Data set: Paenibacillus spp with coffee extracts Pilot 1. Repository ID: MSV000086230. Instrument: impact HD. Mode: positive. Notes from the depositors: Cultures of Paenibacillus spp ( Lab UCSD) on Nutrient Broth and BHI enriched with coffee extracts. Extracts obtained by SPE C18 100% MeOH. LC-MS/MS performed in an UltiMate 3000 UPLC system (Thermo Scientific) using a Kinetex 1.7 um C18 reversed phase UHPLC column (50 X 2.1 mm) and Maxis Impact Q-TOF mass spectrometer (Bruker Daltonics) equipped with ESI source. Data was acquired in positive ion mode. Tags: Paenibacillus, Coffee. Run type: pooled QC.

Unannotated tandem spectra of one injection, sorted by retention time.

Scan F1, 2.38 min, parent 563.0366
m/z	intensidade
292.9998	999
155.9855	202
363.0006	112
294.0047	100
271.0153	93
294.9954	89
311.0103	77
344.9904	64
296.0799	40

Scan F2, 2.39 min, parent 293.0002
m/z	intensidade
236.0522	999
268.0444	437
168.0569	192
200.0494	174
98.9404	141
158.9810	125
268.0784	124
180.0583	123
196.9998	101
185.0000	86
240.0490	82
150.9404	82
209.0625	69
140.9671	66
152.9789	61
237.0508	46
116.9550	45
152.9186	45

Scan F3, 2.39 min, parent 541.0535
m/z	intensidade
155.9854	999
271.0165	588
108.0118	108
156.9884	80
272.0190	78
273.0130	55
157.9820	47

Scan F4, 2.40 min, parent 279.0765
m/z	intensidade
124.0570	999
108.0120	731
204.0229	623
155.9852	466
92.0144	256
186.0103	240
213.0938	212
279.0768	98
98.9416	96
122.0412	95
125.0599	80
109.0149	56
95.0257	54
205.0264	48
93.0198	40

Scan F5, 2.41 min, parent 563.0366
m/z	intensidade
292.9994	999
155.9856	280
363.0005	269
344.9909	138
294.0005	117
294.9952	113
279.0751	112
271.0169	101
296.0782	89
311.0135	87
326.9755	54
204.0224	47
108.0125	47
308.9650	40

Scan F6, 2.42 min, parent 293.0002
m/z	intensidade
236.0525	999
268.0439	873
268.0811	369
168.0575	293
200.0485	235
180.0554	212
98.9415	194
185.0000	194
158.9831	142
240.0491	131
132.9278	114
208.0178	111
155.9852	102
150.9458	95
228.0826	94
209.0641	92
196.9982	91
191.9444	89

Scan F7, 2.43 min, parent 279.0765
m/z	intensidade
124.0568	999
108.0120	670
204.0229	505
155.9854	396
92.0145	299
186.0105	217
213.0935	205
122.0409	93
279.0758	74
125.0596	70
95.0256	52
205.0257	45
109.0154	45
110.0281	44

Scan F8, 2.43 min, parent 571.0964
m/z	intensidade
301.0595	999
292.9994	159
302.0623	150
279.0753	96
303.0555	49
296.0782	47

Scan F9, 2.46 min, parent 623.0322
m/z	intensidade
623.0317	999
540.0037	904
477.9850	349
558.0146	275
393.9628	226
475.9893	215
455.9825	185
413.9700	142
415.9656	117
331.9427	112
541.0073	106
351.9502	75
289.9299	65
457.9794	58
333.9387	43
478.9854	41
559.0192	41
287.9328	41

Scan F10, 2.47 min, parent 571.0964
m/z	intensidade
301.0599	999
293.0002	159
279.0769	154
302.0628	138
363.0002	75
204.0219	47
303.0557	45

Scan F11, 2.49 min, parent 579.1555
m/z	intensidade
301.0596	999
307.0729	154
302.0623	126
303.0581	52

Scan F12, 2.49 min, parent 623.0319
m/z	intensidade
623.0315	999
540.0035	905
477.9852	337
558.0144	288
393.9631	199
475.9880	196
455.9817	192
413.9698	132
331.9425	116
415.9660	113
541.0045	107
351.9491	74
289.9286	68
457.9781	59
373.9564	44
125.9619	42
287.9346	42
353.9464	40

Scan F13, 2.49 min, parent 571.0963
m/z	intensidade
301.0596	999
292.9995	167
302.0621	159
279.0764	128
303.0583	55
363.0000	49
204.0219	44

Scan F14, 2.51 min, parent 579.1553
m/z	intensidade
301.0597	999
307.0733	365
302.0620	149
308.0759	60
303.0591	46

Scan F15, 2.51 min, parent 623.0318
m/z	intensidade
623.0314	999
540.0037	898
477.9849	378
558.0150	302
393.9631	207
475.9897	185
455.9819	173
413.9705	134
415.9651	118
331.9429	114
541.0066	104
351.9501	79
289.9291	65
457.9774	61
269.9217	41
290.9125	40
395.9587	39
287.9334	39

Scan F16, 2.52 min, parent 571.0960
m/z	intensidade
301.0597	999
293.0001	151
302.0625	144
279.0759	112
363.0002	55
303.0589	41

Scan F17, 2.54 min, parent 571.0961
m/z	intensidade
301.0602	999
302.0624	149
293.0002	145
279.0761	114
363.0010	65
303.0565	43
226.0072	42
204.0237	41

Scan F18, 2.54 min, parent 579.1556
m/z	intensidade
301.0597	999
307.0728	400
302.0626	150
308.0759	62
303.0570	56

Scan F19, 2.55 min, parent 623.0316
m/z	intensidade
623.0318	999
540.0037	874
477.9851	321
558.0145	292
393.9626	188
475.9893	179
455.9821	165
413.9691	120
415.9647	115
331.9425	107
541.0054	100
351.9505	77
289.9290	70
457.9780	56
395.9580	41
353.9471	39
478.9841	39
329.9462	36

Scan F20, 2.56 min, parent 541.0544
m/z	intensidade
155.9854	999
271.0166	588
108.0121	106
156.9887	76
272.0188	68
273.0132	54
157.9823	40

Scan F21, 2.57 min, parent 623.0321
m/z	intensidade
623.0317	999
540.0032	841
477.9840	323
558.0148	274
393.9630	188
475.9880	185
455.9819	156
413.9699	126
331.9429	108
415.9665	106
541.0060	97
351.9505	64
289.9283	54
457.9781	53
287.9351	41
373.9562	40
478.9840	38
353.9449	38

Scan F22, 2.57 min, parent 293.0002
m/z	intensidade
236.0522	999
124.0563	525
268.0412	511
98.9433	305
108.0110	287
184.9998	268
168.0579	260
116.9543	243
158.9797	240
155.9874	217
268.0830	209
150.9439	206
289.9966	200
213.0922	187
198.0347	172
226.0300	164
271.9893	164
195.9509	156

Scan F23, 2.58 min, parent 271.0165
m/z	intensidade
108.0120	999
92.0145	562
155.9853	535
115.9964	127
110.0277	74
64.9989	72
109.0154	69
156.9884	41

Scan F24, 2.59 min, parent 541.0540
m/z	intensidade
155.9854	999
271.0165	575
108.0120	114
272.0192	74
156.9882	72
273.0130	46
157.9825	43

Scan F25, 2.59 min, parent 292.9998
m/z	intensidade
236.0524	999
268.0456	455
268.0805	321
108.0112	275
124.0570	229
184.9978	201
279.0745	199
158.9810	195
204.0256	180
289.9960	175
194.9793	161
155.9851	158
168.0572	140
98.9408	138
208.0177	126
116.9534	125
92.0135	124
186.0116	120

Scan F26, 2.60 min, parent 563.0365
m/z	intensidade
293.0004	999
279.0757	723
363.0011	598
155.9852	340
344.9898	266
204.0231	214
371.0583	162
326.9794	161
294.0025	145
124.0578	129
280.0787	125
308.9656	113
281.0737	112
271.0156	105
311.0127	104
363.9994	91
345.9915	87
296.0778	73

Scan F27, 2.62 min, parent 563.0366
m/z	intensidade
279.0774	999
371.0609	687
293.0000	470
204.0228	351
363.0065	319
155.9853	262
214.0315	259
469.5292	230
335.0413	222
280.0809	217
427.0928	206
124.0570	200
326.9760	172
344.9908	165
353.0439	164
281.0758	161
130.9735	146
470.0280	138

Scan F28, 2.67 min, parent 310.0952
m/z	intensidade
238.0685	999
282.0614	460
310.0937	412
210.0347	327
210.0704	193
239.0715	146
182.0363	104
283.0645	93
211.0748	47

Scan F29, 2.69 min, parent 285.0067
m/z	intensidade
108.0120	999
155.9855	617
92.0146	454
129.9875	93
110.0278	76
109.0154	53
156.9879	45
64.9989	43

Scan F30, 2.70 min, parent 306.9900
m/z	intensidade
238.0690	999
282.0621	653
210.0351	358
210.0702	251
182.0361	185

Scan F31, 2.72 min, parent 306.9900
m/z	intensidade
238.0681	999
282.0614	580
210.0706	401
210.0340	391
182.0369	149
108.0121	51

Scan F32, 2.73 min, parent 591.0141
m/z	intensidade
306.9897	999
308.9867	281
155.9855	221
376.9898	149
307.9913	121
285.0060	110
358.9782	86
378.9883	54
325.0017	42
287.0032	41
340.9683	40

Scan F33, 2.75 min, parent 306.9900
m/z	intensidade
238.0685	999
282.0622	535
210.0356	300
210.0706	258
182.0366	151
116.9541	46

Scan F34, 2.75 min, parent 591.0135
m/z	intensidade
306.9897	999
308.9866	300
155.9856	206
376.9896	172
307.9919	119
285.0062	104
358.9786	81
378.9865	51
287.0027	51
325.0010	41

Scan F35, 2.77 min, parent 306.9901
m/z	intensidade
238.0680	999
282.0607	471
210.0347	392
182.0367	168
210.0708	161
155.9857	46
130.9726	40

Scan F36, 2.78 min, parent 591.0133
m/z	intensidade
306.9902	999
308.9863	291
155.9853	225
285.0052	135
376.9911	135
307.9927	102
358.9784	83
378.9881	59
287.0022	54
325.0003	50
340.9661	48
322.9539	47
360.9780	45

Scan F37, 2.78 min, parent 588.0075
m/z	intensidade
306.9898	999
155.9854	425
285.0063	354
376.9915	156
287.0040	136
358.9791	84
307.9925	77
301.0593	75
378.9870	52
308.9868	45
325.0028	43

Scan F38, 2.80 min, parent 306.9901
m/z	intensidade
238.0684	999
282.0606	539
210.0353	329
210.0728	277
182.0384	224
108.0120	114
155.9867	109
185.9492	64
239.0701	53
285.0026	47
129.9877	44
170.9310	44
232.0772	41
110.0270	41
92.0118	40

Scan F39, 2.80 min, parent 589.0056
m/z	intensidade
306.9899	999
155.9855	232
285.0062	222
308.9875	142
376.9907	111
287.0037	88
307.9928	75
358.9792	58
325.0019	49
378.9903	43

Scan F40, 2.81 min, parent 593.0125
m/z	intensidade
306.9899	999
308.9868	366
155.9851	140
307.9923	116
285.0064	58
378.9881	50
376.9914	45
325.0013	45

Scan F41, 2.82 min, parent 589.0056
m/z	intensidade
306.9897	999
155.9851	213
285.0066	186
308.9867	124
376.9907	103
287.0035	87
307.9910	72
325.0024	54
358.9795	53

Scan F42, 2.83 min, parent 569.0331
m/z	intensidade
155.9855	999
285.0066	591
287.0038	175
108.0120	96
286.0088	67
156.9883	60

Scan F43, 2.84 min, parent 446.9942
m/z	intensidade
155.9859	999
376.9905	768
285.0056	446
358.9814	417
378.9895	401
360.9753	295
340.9682	207
322.9568	191
108.0120	156
287.0034	124
129.9873	105
377.9908	104
157.9819	98
379.9930	66
286.0102	66
342.9666	65
92.0148	65
380.9864	61

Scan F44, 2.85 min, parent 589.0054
m/z	intensidade
306.9901	999
155.9856	221
285.0055	197
308.9871	130
376.9904	107
287.0040	76
307.9920	75
358.9795	70
325.0025	45

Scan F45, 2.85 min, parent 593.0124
m/z	intensidade
306.9895	999
308.9868	398
155.9858	167
307.9924	131
285.0059	89
324.9991	56
309.9905	51
376.9910	42

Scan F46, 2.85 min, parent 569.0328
m/z	intensidade
155.9854	999
285.0063	587
287.0040	173
108.0121	96
286.0089	64
156.9883	64

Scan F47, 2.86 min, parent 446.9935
m/z	intensidade
155.9856	999
376.9911	900
358.9795	528
285.0070	455
378.9881	327
360.9777	220
108.0133	200
322.9524	142
340.9634	139
148.9839	127
313.9845	117
129.9877	114
287.0031	101
324.9532	93
312.9890	77
156.9864	76
362.9763	76
136.9457	73

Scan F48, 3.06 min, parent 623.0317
m/z	intensidade
623.0314	999
540.0037	960
477.9852	394
558.0148	311
475.9894	247
393.9625	243
455.9816	202
413.9703	157
415.9652	148
331.9430	130
541.0060	126
351.9498	98
289.9300	78
457.9778	64
269.9224	56
329.9475	50
125.9620	47
287.9329	47

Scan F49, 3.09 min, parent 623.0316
m/z	intensidade
623.0314	999
540.0037	937
477.9850	387
558.0148	313
393.9628	244
475.9895	228
455.9822	210
413.9701	154
415.9659	149
331.9423	127
541.0063	119
351.9499	101
289.9300	79
457.9765	60
269.9214	57
287.9332	48
373.9557	47
353.9440	45

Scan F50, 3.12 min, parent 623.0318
m/z	intensidade
623.0320	999
540.0036	896
477.9848	373
558.0151	315
393.9630	224
475.9894	212
455.9821	187
415.9655	135
413.9697	127
331.9422	125
541.0070	108
351.9496	90
289.9298	70
457.9775	61
353.9463	47
333.9384	44
269.9214	43
290.9139	43

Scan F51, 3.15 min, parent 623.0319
m/z	intensidade
623.0316	999
540.0037	927
477.9849	374
558.0151	319
393.9626	209
475.9890	190
455.9818	176
415.9651	143
413.9699	131
331.9424	105
541.0060	104
351.9496	78
457.9786	68
289.9295	65
353.9461	48
329.9451	46
290.9141	46
287.9336	44

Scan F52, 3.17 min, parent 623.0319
m/z	intensidade
623.0320	999
540.0036	981
477.9853	375
558.0155	346
475.9890	254
393.9628	249
455.9827	205
415.9641	146
331.9426	144
413.9697	141
351.9495	100
541.0060	100
289.9301	80
457.9783	65
353.9454	52
290.9135	51
269.9217	49
287.9333	48

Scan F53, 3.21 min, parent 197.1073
m/z	intensidade
98.9412	999
116.9545	363
132.9292	225
150.9437	212
134.9684	198
154.0475	184
169.1098	136
124.0817	133
70.0265	126
152.9811	100
70.9183	93
98.0256	61
158.9794	60
151.9444	53
124.9710	51
142.9267	51
197.1065	51
124.9888	47

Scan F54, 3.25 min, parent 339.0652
m/z	intensidade
154.0351	999
156.0504	722
155.0428	698
339.0638	515
183.9830	226
120.0135	221
136.0106	200
148.0230	194
273.0838	189
157.0228	170
126.0362	153
201.0331	114
218.0025	84
92.9994	77
125.0285	72
148.9852	71
150.0282	70
140.0182	69

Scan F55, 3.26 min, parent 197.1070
m/z	intensidade
98.9416	999
116.9546	460
132.9290	265
150.9423	244
154.0473	215
70.0263	150
134.9674	142
72.8981	98
142.9269	94
152.9795	65
124.0812	63
155.9468	59
98.0255	57
197.1092	55
114.9166	51
111.9968	51
70.9196	45

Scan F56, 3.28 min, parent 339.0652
m/z	intensidade
154.0348	999
155.0424	789
156.0506	672
339.0650	446
157.0232	266
120.0134	231
183.9837	228
201.0325	190
273.0827	179
136.0110	125
148.0244	121
108.0122	103
127.0212	100
126.0369	100
92.9993	99
218.0034	92
140.0177	71
125.0281	69

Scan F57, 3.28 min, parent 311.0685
m/z	intensidade
156.0507	999
155.9854	383
108.0120	360
245.0855	160
311.0679	153
173.0346	119
92.0145	114
154.0348	108
218.0030	94
157.0535	74
155.0421	72
230.0611	64

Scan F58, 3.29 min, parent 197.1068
m/z	intensidade
98.9415	999
116.9541	470
134.9678	236
150.9424	234
132.9289	181
98.0263	152
152.9823	143
154.0481	140
72.8991	123
153.0392	100
70.0256	91
124.0815	67
90.9123	63
197.1057	41
106.9754	40

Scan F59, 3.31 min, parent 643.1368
m/z	intensidade
333.0516	999
334.0543	149
311.0681	139
385.0409	75
335.0497	54

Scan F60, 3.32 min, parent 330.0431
m/z	intensidade
156.0508	999
311.0677	895
155.9848	656
108.0125	481
194.9784	264
245.0857	230
218.0030	217
127.0217	191
154.0343	185
191.0007	159
230.0265	158
212.9892	158
312.0708	155
155.0433	150
170.0294	148
248.0393	134
98.9424	121
92.0143	115

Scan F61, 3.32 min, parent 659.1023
m/z	intensidade
385.0406	999
311.0674	432
659.0982	417
349.0240	355
367.0278	208
386.0433	147
333.0547	95
300.0717	90
387.0382	90
155.9853	83
350.0251	68
403.0491	62
368.0324	60
348.0721	50
156.0500	47
349.1268	45
351.1617	45
108.0149	43

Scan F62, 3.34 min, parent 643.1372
m/z	intensidade
333.0517	999
334.0542	155
311.0684	154
385.0409	89
335.0506	52

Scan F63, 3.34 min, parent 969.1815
m/z	intensidade
659.1021	999
660.1030	273
355.0348	253
385.0409	200
311.0677	152
661.1021	146
333.0525	55
513.0670	45

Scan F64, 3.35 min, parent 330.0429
m/z	intensidade
311.0688	999
156.0504	991
155.9856	969
108.0124	447
218.0039	293
194.9766	282
154.0340	281
245.0878	263
170.0295	204
127.0203	201
155.0420	171
230.0274	153
212.9912	139
92.0147	135
157.0508	134
330.0464	133
177.0262	105
306.0562	102

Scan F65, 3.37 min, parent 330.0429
m/z	intensidade
156.0505	999
311.0683	721
155.9847	562
108.0117	560
194.9789	500
176.9662	368
245.0857	281
127.0200	277
212.9902	237
98.9422	231
218.0043	230
130.9712	212
92.0153	210
170.0316	202
191.0009	197
239.9892	193
154.0334	155
166.9970	137

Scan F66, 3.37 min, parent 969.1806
m/z	intensidade
659.1028	999
355.0338	792
660.1053	421
311.0677	283
385.0414	265
333.0511	257
661.1018	130
349.0214	79
312.0731	78
367.0275	62
663.1004	61
387.0418	41
662.1181	41

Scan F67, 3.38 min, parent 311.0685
m/z	intensidade
156.0509	999
108.0121	494
155.9854	322
92.0145	187
154.0352	137
173.0343	111
245.0859	100
311.0687	98
218.0033	77
155.0421	71
157.0539	68
141.0257	57
230.0619	53
127.0203	49

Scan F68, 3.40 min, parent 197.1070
m/z	intensidade
98.9416	999
116.9547	478
134.9684	255
132.9295	221
150.9422	200
72.8989	118
152.9797	117
154.0475	117
197.1076	90
98.0256	85
70.9186	63
136.9906	60
70.0252	58
124.0806	52
173.9618	48
155.9482	43

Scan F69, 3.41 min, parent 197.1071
m/z	intensidade
98.9414	999
116.9548	583
154.0471	311
132.9287	269
150.9411	255
134.9678	214
98.0264	159
152.9823	145
124.0830	134
72.8985	116
70.0252	72
72.0417	67
168.9573	61
169.1126	60
111.9525	55
153.0445	51
142.9258	47
158.9790	46

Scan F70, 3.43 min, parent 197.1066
m/z	intensidade
98.9415	999
116.9540	407
132.9294	250
150.9428	223
154.0487	195
134.9675	163
72.8984	106
152.9810	95
124.0821	73
142.9261	62
114.9166	60
70.0268	60
155.0534	58
98.0249	56
71.9121	49
153.0377	43

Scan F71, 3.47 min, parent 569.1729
m/z	intensidade
291.0772	999
398.1207	663
399.1229	189
279.0756	163
292.0784	127
204.0237	102
213.0907	98
382.1257	86
334.1540	78
318.1601	71
211.0664	65
212.0758	57
293.0735	53
196.0765	50
195.0722	48
280.0778	44
335.1567	43
569.1670	40

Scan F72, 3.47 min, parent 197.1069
m/z	intensidade
98.9412	999
116.9547	628
150.9415	367
154.0465	334
134.9687	320
132.9295	278
124.0822	206
152.9819	200
70.0268	151
72.8975	112
98.0238	108
197.1068	106
100.0422	89
142.9267	69
153.0403	69
70.9188	68
68.0094	52
105.0384	46

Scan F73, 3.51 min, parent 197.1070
m/z	intensidade
98.9416	999
116.9551	429
150.9419	319
132.9291	273
154.0458	148
134.9682	127
98.0246	126
72.8981	116
124.0814	112
70.0261	95
152.9787	92
197.1103	83
136.9889	71
153.0422	62
72.0418	62
169.1112	56
151.9430	54
70.9193	52

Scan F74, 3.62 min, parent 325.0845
m/z	intensidade
142.0333	999
155.9855	907
108.0122	753
170.0688	438
92.0146	202
325.0820	142
297.0508	141
231.0693	134
140.0163	114
110.0294	86
130.9712	84
203.9876	77
143.0349	72
166.9993	72
216.0470	71
173.0330	70
156.9901	57
259.1037	56
